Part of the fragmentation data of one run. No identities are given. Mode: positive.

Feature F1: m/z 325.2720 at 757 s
mz,intensity
97.0660,8
123.0800,7
124.0730,6
167.1006,7
191.1383,7
203.1836,6
208.1051,6
209.0732,7
223.1423,5
224.1265,8
250.1559,5
278.1500,7
279.1672,14
285.1206,6
325.2706,100

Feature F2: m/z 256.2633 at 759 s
mz,intensity
97.0652,3
98.0632,3
102.0918,13
108.0801,3
119.0637,2
128.0785,3
138.0940,3
139.1091,3
140.9268,2
147.0030,2
155.0639,3
157.0772,3
167.0815,3
179.1050,2
186.1845,3
191.0679,3
210.1132,6
212.1280,14
214.1388,3
216.1248,3
239.1507,2
256.2636,100

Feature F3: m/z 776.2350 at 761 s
mz,intensity
167.0544,9
209.0799,9
223.0640,33
224.0647,24
225.0421,21
226.0466,9
266.9971,8
281.0495,16
285.0125,13
286.0137,10
299.0628,56
300.0639,28
301.0604,16
303.0243,12
355.0697,100
356.0698,37
357.0685,24
359.0283,64
360.0298,24
361.0264,11
371.1006,26
372.1022,11
373.0876,14
415.0366,9
429.0842,21
430.0862,16
445.1129,10
446.1219,8

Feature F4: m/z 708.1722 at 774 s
mz,intensity
167.0563,16
169.0566,10
223.0602,16
224.0652,14
225.0579,24
285.0073,13
286.0133,15
287.0069,16
299.0604,32
300.0586,26
301.0606,41
302.0603,21
355.0692,35
356.0722,35
357.0677,71
358.0687,40
359.0305,28
359.0693,13
360.0306,19
361.0303,25
362.0269,21
363.0233,9
371.1029,11
372.0991,11
373.1004,15
374.0932,12
375.0811,13
708.1719,100

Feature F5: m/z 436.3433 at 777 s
mz,intensity
123.0837,6
139.1095,10
146.0319,5
149.0233,100
150.0247,12
165.0506,5
182.1215,5
191.0668,5
193.0842,5
195.1010,5
229.0681,8
249.1643,5
251.1307,6
291.1494,7
301.1983,6
303.1507,5
305.1857,5
322.1743,5
344.9665,5
347.1582,5
376.2560,6
377.2181,5
379.3477,6
390.1682,6
390.2419,7
391.1751,7
391.2110,6
391.3734,5

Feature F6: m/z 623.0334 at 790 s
mz,intensity
137.0560,9
158.9787,10
160.0923,12
215.1288,9
222.1205,9
235.0561,9
267.1235,10
277.1407,9
329.9608,13
331.9562,16
333.9604,11
353.9677,12
372.9493,9
374.9555,10
375.3338,9
393.9757,24
455.9821,17
475.9978,27
477.9887,61
493.1830,11
503.2912,10
540.0073,100
558.0145,27
559.5281,14
562.5275,10
621.4130,10
621.4934,10
623.0283,83

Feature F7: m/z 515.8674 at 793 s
mz,intensity
133.0856,90
144.0804,54
166.0886,46
177.1165,100
178.1159,50
193.0876,45
197.0785,37
239.1484,41
283.1734,61
313.3109,33
333.1966,50
375.2041,39
377.2092,42
419.2232,37
421.2321,86
437.2294,48
443.2276,35
471.3331,36
481.2673,73
513.3409,37
513.4125,37

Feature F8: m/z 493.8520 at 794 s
mz,intensity
97.1031,37
130.0711,33
133.0851,100
135.1019,30
144.0767,37
175.1005,49
177.1123,59
204.1087,32
207.0907,28
246.1412,30
247.1421,35
251.1218,30
269.0989,41
279.1960,47
375.1981,39
377.2234,48
419.2196,35
435.3518,41
451.0105,32
451.2633,61
455.3463,49
471.3434,37
481.2566,85
491.3562,49
492.3465,43

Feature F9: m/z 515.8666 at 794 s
mz,intensity
131.0702,13
133.0872,100
134.0880,24
144.0773,21
166.0907,29
168.1065,12
177.1121,63
178.1183,15
181.0866,12
188.1058,14
221.1383,18
237.1071,11
265.1691,11
283.1795,10
333.1875,15
333.2627,9
375.2018,10
377.2161,29
419.2222,22
437.2377,11
457.3094,10
481.2623,21
487.3290,13
513.3782,18

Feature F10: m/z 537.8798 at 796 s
mz,intensity
107.0718,3
131.0702,3
133.0849,21
144.0771,9
146.0978,4
177.1134,25
188.1031,6
221.1386,10
239.1468,3
254.2415,3
255.2479,4
281.2953,26
282.2787,100
283.1768,3
283.2821,17
289.1643,4
299.3052,59
300.3037,6
310.3101,3
333.1890,10
377.2137,9
419.2310,3
421.2432,5
463.2515,5
481.2579,4
525.2827,6
529.3719,4

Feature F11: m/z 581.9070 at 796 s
mz,intensity
133.0854,100
134.0883,12
144.0758,19
166.0880,23
175.0940,13
177.1137,62
178.1135,21
188.1003,31
221.1393,28
265.1649,13
282.2794,26
283.1762,18
289.1609,10
299.3122,12
309.1872,9
316.9958,26
327.2074,20
333.1828,26
377.2183,38
419.2245,12
421.2376,12
463.2549,14
486.3600,10
509.2901,9
525.2849,12
569.3092,30

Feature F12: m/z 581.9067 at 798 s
mz,intensity
133.0849,100
134.0898,7
166.0921,15
177.1121,46
188.1036,13
210.1185,8
221.1365,11
225.2604,7
265.1683,8
282.2757,10
283.1760,18
283.2898,8
299.3019,9
309.1887,8
310.3128,8
313.3080,11
316.9977,9
333.1927,15
377.2109,24
399.2733,7
419.2366,9
421.2344,7
457.3102,7
471.3294,8
515.3528,7
529.3781,8
537.5287,10
569.3078,25

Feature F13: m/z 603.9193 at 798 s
mz,intensity
133.0860,100
144.0760,31
161.1163,13
166.0907,19
175.0969,23
177.1127,95
178.1146,17
219.1215,11
221.1404,50
232.1306,15
283.1818,26
289.1666,13
311.1471,11
322.7422,14
327.2012,15
333.1852,39
377.2178,36
385.2498,11
411.3011,11
413.2880,12
419.2284,15
421.2433,33
443.2852,12
457.3057,11
463.2609,14
525.2977,15
569.3239,18
601.5229,15

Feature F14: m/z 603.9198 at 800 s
mz,intensity
97.0991,12
123.0402,12
131.0715,22
133.0847,85
144.0778,28
175.0934,13
177.1112,100
188.1047,22
221.1387,32
239.1462,14
254.1443,22
283.1770,42
309.1903,18
313.3052,19
327.1961,19
333.1867,32
333.2437,14
357.3306,22
375.2039,21
377.2125,42
385.2502,14
419.2246,16
421.2428,35
463.2613,26
499.3588,14
529.3744,12
595.3263,13
601.5760,15

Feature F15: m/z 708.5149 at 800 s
mz,intensity
123.0427,4
137.1033,3
189.0049,3
197.0912,2
273.0154,3
295.1238,2
319.1178,3
439.2025,17
440.2122,3
495.2675,100
496.2681,27
497.2756,6
551.3282,90
552.3322,31
553.3395,7
562.3643,3
607.3911,97
608.3935,41
609.3948,9
650.4199,5
650.9045,3
663.3812,2
663.4513,86
664.4562,30
665.4634,13
687.4335,6
705.4888,4
705.7803,2

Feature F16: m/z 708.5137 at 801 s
mz,intensity
175.1188,2
301.0766,2
309.1380,3
327.0894,2
439.2011,13
440.2038,3
441.2094,3
483.3777,2
495.2657,55
496.2690,32
497.2706,4
551.3281,100
552.3375,33
553.3315,10
562.3631,4
607.3919,89
608.3946,31
609.4047,7
650.4359,4
650.9330,3
663.4539,76
664.4564,23
665.4578,7
705.3508,2

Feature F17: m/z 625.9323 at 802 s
mz,intensity
102.0713,10
123.0416,10
133.0875,100
144.0783,12
166.0906,25
177.1110,41
188.0981,12
221.1389,31
223.0671,16
232.1239,10
243.1190,11
251.1251,13
283.1766,15
313.3187,12
333.1925,11
345.1554,10
357.3614,12
377.2201,24
385.2570,16
419.2198,10
421.2408,10
441.3188,12
523.2757,11
529.3719,11
541.0192,10
622.0268,50
623.0306,79
624.0275,13

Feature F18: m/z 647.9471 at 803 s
mz,intensity
117.0939,52
125.0205,22
133.0859,78
144.0768,23
164.1098,26
166.0868,29
175.0902,24
177.1133,100
178.1129,37
188.1010,23
221.1339,35
223.1546,26
254.1424,37
269.2838,27
277.9777,23
283.1763,40
327.1987,24
333.1881,23
363.7867,26
377.2134,48
399.2727,24
421.2213,28
587.5491,69
588.5570,26
592.4882,23
645.4766,32
645.5396,37
646.4283,56

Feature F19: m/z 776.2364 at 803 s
mz,intensity
149.0459,5
167.0545,17
223.0646,23
225.0424,9
239.0984,6
281.0529,10
285.0084,21
297.0815,9
299.0618,59
300.0623,17
301.0581,9
303.0183,9
341.0176,10
355.0701,100
356.0692,45
357.0688,20
358.0678,5
359.0298,45
360.0274,11
361.0258,8
371.1017,35
372.1006,13
373.0901,11
415.0349,8
429.0857,25
430.0917,9
431.0860,9
503.1068,5

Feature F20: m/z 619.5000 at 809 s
mz,intensity
123.0414,5
177.1320,4
185.9485,4
193.0798,5
205.0455,4
227.9872,4
237.1103,6
266.1694,27
272.9192,4
295.1443,4
323.1381,4
376.3137,25
431.3439,5
434.9984,4
475.9860,11
477.9825,7
478.9755,6
503.3031,7
540.0086,19
541.0083,7
558.0481,4
558.4406,4
559.5129,34
560.5182,10
562.4425,4
616.5831,8
617.8625,4
619.4969,100

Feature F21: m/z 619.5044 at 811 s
mz,intensity
157.0897,5
164.9907,5
193.1316,5
195.0700,5
209.0093,5
245.9404,6
266.1763,14
271.9268,5
292.1894,5
352.0200,5
355.3715,6
374.3018,6
376.3159,49
376.3925,4
377.2523,5
377.3175,8
457.9978,8
475.9860,6
477.9956,14
503.4069,5
540.0066,14
558.0129,7
559.5149,44
560.5246,18
573.3679,6
616.5751,14
616.6025,16
619.5008,100

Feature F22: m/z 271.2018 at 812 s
mz,intensity
98.0549,3
107.0886,3
112.0782,5
126.0912,9
137.0598,3
140.1072,11
141.1112,4
150.0939,3
167.0701,3
167.1192,11
168.1035,36
169.0828,8
169.1097,4
170.1165,3
179.1234,8
207.1513,24
208.1390,4
210.1180,3
212.1253,4
213.1579,3
224.1264,4
225.1606,100
226.1088,3
226.1618,32
227.1440,5
228.1470,3
230.1368,4
271.2039,4

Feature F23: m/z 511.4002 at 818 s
mz,intensity
101.0694,7
119.0876,8
123.0413,6
123.0760,4
133.0840,6
161.0872,4
171.1375,5
191.0632,9
205.0824,4
223.1262,6
225.1575,5
226.2804,5
235.0966,6
257.2643,5
285.1358,4
309.1345,11
310.1671,4
339.9313,5
351.1800,5
392.2876,5
393.0853,5
455.3119,5
457.4106,5
509.5812,6
511.3956,100

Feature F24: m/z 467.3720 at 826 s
mz,intensity
179.1788,7
181.0817,5
191.1012,9
221.0808,7
223.1355,9
229.1558,8
235.1017,7
237.1152,11
239.0916,9
250.0808,5
265.1086,6
279.1005,8
294.2140,9
299.8567,6
303.2006,8
352.1749,7
411.2119,5
465.2880,5
465.3374,5
465.3685,9
467.3685,100

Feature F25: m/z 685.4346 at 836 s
mz,intensity
124.0884,5
150.0433,5
167.0622,7
215.0989,7
225.0421,9
237.1106,15
240.0910,5
251.1280,6
273.1826,10
274.1786,7
297.0999,7
319.1374,5
324.8072,7
340.0424,5
341.0254,6
355.0782,7
359.0271,14
360.0283,10
429.0948,10
437.2317,6
455.1850,5
499.3684,6
500.3734,12
501.3783,7
520.2186,6
571.4901,5
683.5325,9
685.4345,100

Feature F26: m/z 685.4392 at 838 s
mz,intensity
161.0789,5
167.0564,5
191.0660,5
196.0720,6
207.0997,5
226.9486,5
251.1238,8
266.0765,5
273.1849,9
293.1019,5
299.0754,5
311.1434,7
345.0117,5
351.1933,5
355.1904,6
359.0252,4
360.0173,6
361.0213,5
430.0961,5
499.3259,5
506.3018,5
507.2733,5
559.5222,5
563.3793,5
609.3963,7
619.4982,5
682.2743,5
685.4314,100

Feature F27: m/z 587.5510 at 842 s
mz,intensity
137.0611,2
138.8893,2
139.0733,2
140.1146,2
159.0424,2
169.0451,2
197.0829,2
206.9072,4
216.9251,2
226.9500,2
229.0056,2
274.9363,2
288.1481,2
297.1647,2
311.1462,3
315.1577,2
345.1463,2
353.1520,2
353.1781,2
359.0748,2
361.1270,3
375.1005,2
383.0135,2
397.2231,2
585.2967,2
585.4500,2
585.5131,3
587.5499,100

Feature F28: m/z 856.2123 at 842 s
mz,intensity
167.0581,7
185.0508,4
223.0616,9
225.0446,5
283.0402,4
285.0163,4
286.0177,5
299.0669,14
300.0652,11
301.0704,5
304.0184,4
343.0031,4
355.0777,16
356.0679,15
357.0654,15
358.0673,5
359.0274,11
360.0284,8
361.0321,7
362.0282,6
371.0830,5
372.0996,5
373.1088,5
374.0940,8
430.0855,3
431.0865,4
854.2119,4
856.2065,100

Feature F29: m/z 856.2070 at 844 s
mz,intensity
168.0554,7
226.9514,6
238.1075,4
285.0185,5
286.0101,4
299.0614,9
300.0667,4
301.0614,16
303.0755,5
343.0109,4
355.0674,11
356.0738,12
357.0606,24
358.0590,8
359.0195,6
361.0257,9
371.0978,7
390.8001,6
402.2637,4
418.9972,4
429.0849,7
431.0844,4
465.2358,5
559.5159,5
617.8327,4
770.6292,4
824.7542,4
856.2036,100

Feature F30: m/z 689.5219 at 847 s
mz,intensity
98.9237,2
131.0081,2
137.0556,2
184.0041,2
194.0760,2
200.9517,3
205.0117,2
209.0764,2
216.9190,11
226.9503,11
227.0186,2
251.0358,8
254.8211,2
294.9433,2
306.0887,2
312.0394,2
349.9141,2
352.8987,5
366.1722,2
430.2800,2
485.4415,2
589.5070,2
686.4385,12
686.7743,2
687.1384,2
687.4318,5
687.5063,3
689.5173,100

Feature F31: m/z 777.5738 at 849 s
mz,intensity
132.9900,2
134.0874,1
159.9667,2
187.0410,1
216.9221,4
216.9603,1
223.0665,1
223.1112,1
226.9537,5
246.0382,2
251.0388,1
254.2968,1
254.9639,1
261.0437,1
301.1010,1
336.9238,1
355.0671,1
358.3055,1
362.9216,1
376.9762,2
381.0185,1
390.7884,1
420.8856,1
428.8968,1
461.0432,1
504.9549,1
775.5705,1
777.5709,100

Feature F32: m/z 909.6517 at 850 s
mz,intensity
158.9616,1
177.1118,1
216.9180,1
218.9193,1
219.1324,1
226.9503,12
227.9515,1
250.8809,1
251.0379,1
251.1216,1
294.9352,2
327.2008,1
362.9335,2
363.9234,1
377.2494,1
400.8423,1
420.8786,1
430.9167,6
498.8961,1
499.9155,1
502.9487,1
520.9422,1
549.8818,1
615.2700,1
634.8807,1
905.7101,1
907.7111,1
909.6490,100

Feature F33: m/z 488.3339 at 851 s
mz,intensity
123.0817,1
133.0825,2
144.0730,1
148.9390,1
158.9644,12
163.0709,1
177.1142,2
179.1055,1
188.1070,1
216.9230,13
218.1714,1
218.9180,4
226.9520,13
227.9539,1
233.1161,1
253.1553,1
283.1723,1
285.1424,1
290.9338,1
319.2272,1
352.8966,1
419.2220,1
419.4101,1
421.2384,1
482.2611,1
485.2571,2
485.3625,1
488.3335,100

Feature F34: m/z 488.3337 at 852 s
mz,intensity
101.0698,1
122.0746,1
132.9876,1
133.0871,1
157.0261,1
158.9640,8
175.0996,1
177.1108,2
178.1174,1
205.1189,1
216.9227,7
218.9211,1
219.9149,1
226.9521,8
283.1700,1
333.1855,1
352.9039,1
377.2144,1
379.1289,1
419.2460,1
423.9725,1
437.3035,1
443.2141,1
447.3399,1
471.3257,1
481.2661,2
482.2645,1
488.3329,100

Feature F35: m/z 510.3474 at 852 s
mz,intensity
133.0894,1
144.0755,1
251.0298,1
510.3451,100

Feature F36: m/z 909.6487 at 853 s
mz,intensity
158.9644,9
226.9515,55
227.9541,3
294.9402,6
312.0135,1
362.9265,25
363.9370,1
430.9147,29
431.9159,3
498.9008,9
499.9008,1
513.2146,1
566.8835,5
634.8793,1
692.8180,1
702.8582,3
909.6489,100

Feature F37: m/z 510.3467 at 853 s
mz,intensity
166.0912,1
177.1130,1
510.3444,100

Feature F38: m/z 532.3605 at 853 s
mz,intensity
158.9637,3
177.1104,1
226.9520,8
294.9317,1
362.9267,1
430.9232,1
467.2121,1
532.3578,100

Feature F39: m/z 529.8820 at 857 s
mz,intensity
111.0700,10
133.0868,100
144.0745,39
166.0923,11
177.1098,49
178.1173,12
211.2534,10
221.1422,19
283.1763,18
333.1829,17
375.1941,12
377.2131,20
403.2729,10
413.2840,11
421.2496,15
422.2454,14
456.3391,11
469.3891,15
471.3398,10
479.2473,10
515.3526,17
525.2930,36
526.2911,21

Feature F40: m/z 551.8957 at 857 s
mz,intensity
133.0863,28
144.0766,48
166.0887,48
177.1104,48
188.1058,20
221.1381,48
232.1280,18
239.1426,16
282.2743,22
283.1819,20
305.1547,21
327.2014,46
333.1877,44
349.1976,17
375.1951,20
377.2144,100
419.2197,38
421.2352,35
471.3363,15
483.3650,17
507.2697,15
525.2888,36

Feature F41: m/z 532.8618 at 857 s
mz,intensity
102.0666,3
125.1337,2
133.0848,10
144.0757,4
175.0927,3
177.1110,16
197.0796,3
199.0909,3
222.1368,3
251.0284,2
279.1335,2
300.0168,3
325.0633,2
333.1785,3
377.2152,8
381.2861,2
421.2375,2
473.2282,2
479.2437,3
481.2780,3
495.1707,2
500.3689,2
513.4040,2
515.2736,2
525.2869,4
526.2753,2
530.3779,3
532.8578,100

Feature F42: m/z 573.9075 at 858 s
mz,intensity
111.1144,18
133.0851,82
134.0923,15
144.0777,52
166.0923,25
177.1106,100
181.0827,14
188.1013,20
199.1228,13
221.1396,39
239.1501,18
283.1771,23
287.1599,14
309.1927,19
331.1738,16
333.1908,21
336.7522,14
377.2077,46
385.3650,14
391.1980,22
419.2186,13
441.3209,16
459.2952,17
465.2575,17
525.2917,20
569.3136,18

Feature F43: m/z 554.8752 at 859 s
mz,intensity
127.1479,2
133.0858,6
144.0731,6
177.0916,2
177.1108,7
178.1146,3
188.1001,5
206.9745,2
210.1121,3
221.1369,5
232.1305,3
284.1809,2
309.1887,5
323.7364,3
333.1893,3
372.7530,2
375.1998,3
377.2112,2
451.2133,2
453.2155,2
457.0703,3
469.3533,4
487.3407,2
499.3645,2
554.8732,100

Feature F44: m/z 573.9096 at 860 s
mz,intensity
102.0916,13
115.9626,12
117.0905,14
122.0575,13
133.0869,79
175.0934,16
177.1116,100
178.1182,13
188.1012,25
209.1457,16
210.0530,12
283.1777,16
327.2000,20
331.1725,20
333.1885,28
368.9886,13
377.2128,14
413.3026,13
435.2264,15
441.3239,27
443.2945,12
463.2435,16
479.2480,12
507.2848,12
525.3033,18
551.3073,16
569.3185,39

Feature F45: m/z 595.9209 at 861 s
mz,intensity
111.1161,59
133.0801,58
175.0129,56
175.0975,56
188.1033,80
209.1124,81
221.1353,72
253.0329,62
254.1391,83
280.8929,60
283.1761,62
291.0163,54
310.3158,100
323.0387,54
325.9933,76
333.1851,81
341.0271,71
377.2112,95
384.3229,64
412.7974,62
436.4158,58
458.3367,56
499.3734,67
521.6993,59
546.7009,55
569.3202,92
585.8625,63
594.3075,62

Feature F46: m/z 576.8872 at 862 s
mz,intensity
133.0875,9
137.1341,4
177.1115,7
188.0971,4
205.8787,5
214.9204,4
222.0859,4
222.9005,5
239.1807,4
286.3407,4
341.0621,4
341.1035,4
362.7783,5
367.0150,5
377.2225,6
421.2434,5
470.4604,5
471.4062,4
513.4725,4
520.7250,4
530.7723,4
534.3021,4
536.7961,6
542.7821,5
542.9020,4
573.8801,11
575.3775,7
576.8828,100

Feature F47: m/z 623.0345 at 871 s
mz,intensity
269.9366,6
274.9339,5
287.9467,4
289.9423,13
290.9290,5
291.9377,4
329.9576,5
331.9558,12
349.9660,6
351.9584,11
353.9545,6
373.9637,5
391.9767,4
393.9714,22
395.9696,4
411.9866,4
413.9769,16
415.9734,17
455.9878,19
457.9822,6
475.9922,20
477.9887,39
478.9797,5
494.0065,4
540.0070,99
541.0106,12
558.0163,28
623.0317,100

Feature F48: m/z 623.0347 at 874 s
mz,intensity
125.9916,5
269.9376,6
287.9453,6
289.9450,9
290.9303,4
329.9558,5
331.9524,14
333.9527,4
349.9645,4
351.9591,9
353.9595,4
373.9639,5
391.9766,4
393.9709,24
413.9756,19
415.9753,13
455.9875,21
457.9767,7
475.9927,20
476.9918,4
477.9881,38
478.9857,5
519.9979,4
540.0060,89
541.0084,12
558.0156,34
559.0195,4
623.0309,100

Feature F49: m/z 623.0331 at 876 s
mz,intensity
287.9441,4
289.9416,10
291.9388,6
309.9479,3
331.9525,11
351.9582,7
373.9637,3
393.9698,18
395.9659,4
413.9817,11
415.9702,7
455.9869,17
457.9783,5
475.9943,15
477.9869,34
478.9847,4
540.0067,76
541.0080,11
558.0153,26
559.0244,5
623.0319,100

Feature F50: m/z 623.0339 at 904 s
mz,intensity
245.9366,4
269.9382,5
287.9471,5
289.9424,7
290.9291,5
291.9419,3
331.9525,14
333.9490,6
351.9592,10
352.9409,4
353.9557,5
373.9663,4
393.9684,24
413.9771,15
415.9700,10
455.9855,21
457.9813,8
475.9940,18
477.9893,34
478.9869,5
540.0063,91
541.0074,11
558.0167,30
623.0320,100

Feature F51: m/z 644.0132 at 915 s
mz,intensity
168.0706,5
225.7899,7
304.0100,6
304.9166,4
307.8586,7
421.8427,4
422.1999,5
443.4552,5
475.7662,7
482.7040,6
493.7946,4
516.9628,6
571.7062,5
577.7219,7
595.7640,6
599.7789,5
602.0122,11
644.0139,100

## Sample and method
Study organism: Colostethus panamansis
Acquired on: maXis
Study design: Bacterial isolates cultured from the skin of Panamanian rocket frogs were extracted and profiled by LC-MS/MS to map metabolites onto a 3D frog model. Isolates come from dorsal and ventral body regions of four frogs. Controls include an R2A medium blank and pure compounds.
Sample: medium: R2A broth; setting: ventral skin; extract: ethyl acetate
Project: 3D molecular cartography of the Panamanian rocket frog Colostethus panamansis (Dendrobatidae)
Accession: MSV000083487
